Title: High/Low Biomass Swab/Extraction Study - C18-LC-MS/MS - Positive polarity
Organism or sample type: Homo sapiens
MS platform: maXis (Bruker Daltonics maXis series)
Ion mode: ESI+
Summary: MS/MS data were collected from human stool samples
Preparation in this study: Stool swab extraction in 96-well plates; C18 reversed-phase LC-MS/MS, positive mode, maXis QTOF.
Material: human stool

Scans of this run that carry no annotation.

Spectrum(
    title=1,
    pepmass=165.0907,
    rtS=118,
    ms2=[(165.0930, 100), (123.0803, 42), (105.0294, 40), (147.0790, 37), (121.0956, 36), (120.0819, 29), (149.0235, 28), (122.8324, 25), (81.0706, 24), (144.0007, 23), (154.9371, 23), (138.0419, 22), (145.0716, 22), (126.0237, 22), (140.0215, 20), (153.0792, 20), (91.0486, 20), (93.0677, 20)]
)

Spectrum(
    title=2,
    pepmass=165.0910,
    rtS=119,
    ms2=[(123.0811, 100), (165.0948, 97), (139.0750, 86), (119.0846, 81), (106.0353, 73), (154.0573, 69), (147.0755, 68), (146.0670, 58), (120.0809, 56), (124.0823, 56), (163.0387, 56), (155.0782, 54), (157.0627, 54), (134.9987, 53), (162.0147, 53), (129.0526, 49), (121.1011, 47), (145.0170, 47)]
)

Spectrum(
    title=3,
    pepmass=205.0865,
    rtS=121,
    ms2=[(205.0846, 100), (123.0804, 74), (187.0978, 67), (188.0719, 65), (151.0736, 54), (120.0827, 53), (169.0871, 48), (175.0387, 39), (180.0721, 36), (165.0530, 35), (106.0783, 35), (81.0723, 33), (150.0485, 33), (147.0756, 32), (195.0948, 32), (184.0693, 31), (133.0606, 31), (139.0775, 30)]
)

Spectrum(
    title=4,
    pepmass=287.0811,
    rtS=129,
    ms2=[(177.0676, 100), (287.0830, 93), (178.0706, 11), (97.0039, 10), (135.0188, 7), (135.0519, 6), (267.0681, 5), (257.0717, 5), (134.0487, 4), (171.1154, 4), (191.1055, 4), (258.0480, 4), (97.0695, 4), (176.8928, 4), (196.0737, 4), (269.0860, 4), (156.8511, 4), (159.1201, 4)]
)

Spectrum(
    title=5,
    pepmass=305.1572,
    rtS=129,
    ms2=[(305.1587, 100), (137.0588, 13), (177.0671, 7), (287.0798, 5), (138.0601, 4), (288.0836, 4), (106.0473, 3), (214.0747, 3), (163.0820, 3), (120.0826, 2), (276.1076, 2), (157.0877, 2), (225.0775, 2), (208.0934, 2), (218.0844, 2), (192.0659, 2), (232.0962, 2), (231.0585, 2)]
)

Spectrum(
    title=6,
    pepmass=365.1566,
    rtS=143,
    ms2=[(365.1576, 100), (363.1612, 35), (123.0398, 13), (167.0692, 13), (303.1175, 11), (139.0521, 11), (347.1698, 10), (297.1588, 10), (326.1110, 10), (178.0955, 10), (217.0888, 9), (222.0574, 9), (110.0722, 9), (117.0928, 9), (181.0754, 9), (325.1341, 9), (230.1558, 9), (266.0847, 9)]
)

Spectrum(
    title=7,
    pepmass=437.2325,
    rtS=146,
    ms2=[(437.2362, 100), (251.1245, 41), (137.0619, 8), (241.1375, 7), (305.0993, 7), (377.1708, 7), (179.0731, 7), (265.1047, 7), (203.1429, 7), (165.0939, 6), (252.1250, 6), (306.1084, 6), (209.0737, 5), (176.0608, 5), (281.1286, 5), (306.0487, 5), (269.1156, 5), (361.1786, 4)]
)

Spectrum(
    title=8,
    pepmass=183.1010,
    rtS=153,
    ms2=[(183.0995, 100), (151.0534, 36), (165.0890, 36), (151.0676, 26), (99.0450, 23), (125.0601, 21), (159.0600, 19), (167.1029, 19), (166.0947, 16), (109.0632, 15), (151.0602, 15), (167.0721, 15), (164.0661, 15), (165.1323, 14), (121.1089, 14), (141.9635, 14), (162.0655, 14), (137.1006, 14)]
)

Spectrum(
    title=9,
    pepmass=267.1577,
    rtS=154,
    ms2=[(249.1133, 100), (267.1571, 75), (250.1424, 20), (171.0867, 18), (250.1112, 18), (173.0957, 18), (237.1191, 17), (221.1159, 16), (159.0808, 16), (251.1299, 14), (81.0330, 13), (135.0802, 13), (149.0927, 13), (191.0748, 12), (160.0844, 11), (219.1022, 11), (223.0448, 11), (151.0751, 11)]
)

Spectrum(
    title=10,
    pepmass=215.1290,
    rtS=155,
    ms2=[(215.1277, 100), (172.1334, 63), (154.1209, 56), (179.1069, 51), (137.0641, 42), (151.1111, 39), (198.1157, 34), (178.0926, 31), (197.1169, 31), (139.0481, 30), (181.0847, 30), (155.1099, 29), (137.0961, 28), (205.1375, 28), (93.0781, 28), (112.0303, 28), (166.0609, 27), (173.0636, 25)]
)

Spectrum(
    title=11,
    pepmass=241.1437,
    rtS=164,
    ms2=[(223.1311, 100), (123.0804, 84), (99.0448, 78), (207.1381, 76), (165.0911, 71), (141.0897, 70), (128.0712, 63), (153.0905, 55), (163.1123, 54), (195.1408, 53), (189.1252, 49), (197.1135, 48), (129.0911, 46), (149.0946, 45), (225.1506, 45), (207.1064, 40), (107.0848, 39), (139.0732, 39)]
)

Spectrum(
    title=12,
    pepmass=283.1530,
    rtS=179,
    ms2=[(283.1490, 100), (265.1426, 51), (249.1827, 42), (165.0865, 40), (264.1374, 38), (183.0993, 35), (267.1586, 31), (86.0977, 30), (207.1046, 28), (99.0427, 28), (123.0801, 28), (139.0496, 25), (161.0955, 24), (101.0593, 24), (247.1360, 22), (181.0499, 21), (186.0572, 21), (187.1218, 21)]
)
